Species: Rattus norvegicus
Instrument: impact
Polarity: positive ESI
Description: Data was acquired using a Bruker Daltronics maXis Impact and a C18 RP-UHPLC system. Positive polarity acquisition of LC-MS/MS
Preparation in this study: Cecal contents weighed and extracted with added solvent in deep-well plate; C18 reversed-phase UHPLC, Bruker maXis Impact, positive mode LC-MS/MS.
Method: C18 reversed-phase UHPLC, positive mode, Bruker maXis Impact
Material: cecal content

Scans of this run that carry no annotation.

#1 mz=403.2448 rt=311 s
m/z       Int.
119.0835  165
121.1006  166
133.1002  231
145.0992  289
147.1166  211
157.0609  340
157.1013  199
159.1164  197
197.1347  214
249.0405  328
319.1175  182
331.2070  170
351.2285  253
367.2262  241
369.2431  241
385.2359  229
387.2489  210
403.2420  999

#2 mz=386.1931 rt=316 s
m/z       Int.
98.9858   561
116.9967  415
139.1115  440
146.0650  534
155.0701  361
159.0181  547
167.0753  999
177.0289  613
190.0788  443
204.0643  271
227.1232  455
231.0285  274
232.1216  504
249.0383  282
250.1310  954
273.1252  258
274.1432  770
292.1532  615

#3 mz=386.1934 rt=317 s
m/z       Int.
98.9856   464
116.9964  344
135.0069  283
139.1114  434
146.0643  484
155.0697  328
159.0193  499
167.0756  976
177.0292  551
190.0780  362
227.1236  394
231.0292  267
232.1217  484
249.0395  315
250.1306  999
274.1436  637
275.1299  249
292.1533  531

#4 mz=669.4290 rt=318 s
m/z       Int.
139.1114  180
156.1384  66
157.1219  108
184.1317  42
185.1173  32
199.1442  79
202.1432  38
227.1389  256
245.1492  999
246.1513  124
267.1327  46
335.2352  55
353.2466  297
354.2497  57
371.2568  352
372.2610  114
389.2685  72
425.2258  42

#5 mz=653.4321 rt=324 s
m/z       Int.
111.1168  38
139.1112  200
140.1161  22
156.1384  45
157.1214  109
182.1168  26
184.1329  43
185.1174  33
199.1435  126
202.1426  44
227.1384  214
228.1416  49
245.1489  999
246.1512  146
355.2624  49
371.2584  24

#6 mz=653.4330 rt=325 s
m/z       Int.
111.1161  40
113.1332  28
139.1114  198
156.1384  33
157.1224  84
184.1317  35
185.1162  38
199.1436  112
202.1434  32
227.1387  262
228.1397  38
245.1489  999
246.1507  106
247.1558  24
353.2418  52
355.2639  45
371.2574  49
389.2668  47

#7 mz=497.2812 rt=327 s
m/z       Int.
95.0866   57
157.0595  206
159.1176  77
182.0813  83
185.0920  150
223.1391  61
227.1386  152
245.1507  78
250.1055  326
252.1908  70
253.1411  388
254.1460  67
255.1705  294
256.1769  61
267.1305  999
268.1347  130
495.2870  94
497.2777  105

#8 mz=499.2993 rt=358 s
m/z       Int.
119.0867  24
133.1025  21
147.1165  27
149.0953  59
162.0540  28
171.1159  23
175.1134  27
208.0583  34
217.1558  21
275.2012  24
293.2169  27
423.2870  58
443.2492  22
463.2357  22
481.2893  166
482.2928  50
497.3150  86
499.2984  999

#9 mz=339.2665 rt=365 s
m/z       Int.
107.0841  39
119.0843  34
121.0982  40
124.0733  35
138.0891  76
159.1176  41
180.1009  999
181.1048  150
185.1306  36
206.0489  136
224.0599  254
225.0598  48
240.0506  58
242.0681  364
243.0698  37
321.2581  108
331.1331  51
339.2662  83

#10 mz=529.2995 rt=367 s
m/z       Int.
124.0743  25
140.0672  23
180.1011  248
181.1042  35
303.1689  62
334.1384  152
335.1408  26
404.2158  999
405.2190  280
406.2209  33
527.3242  26

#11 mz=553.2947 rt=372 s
m/z       Int.
125.0967  34
135.1171  36
148.0735  215
180.0981  76
202.0835  999
203.0870  124
325.1512  71
327.1654  311
328.1682  46
357.2740  40
371.2039  35
449.2511  33
550.3199  41
550.3766  147
551.3092  77
551.3781  154

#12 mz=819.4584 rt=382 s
m/z       Int.
343.1641  278
344.1712  123
357.1683  110
466.2317  170
467.2387  98
468.2463  999
469.2484  260
568.2834  193
569.2894  225
570.2941  87
591.3111  150
593.3296  768
594.3303  343
692.3581  89
694.3762  829
695.3790  395
817.4430  156
819.4573  613
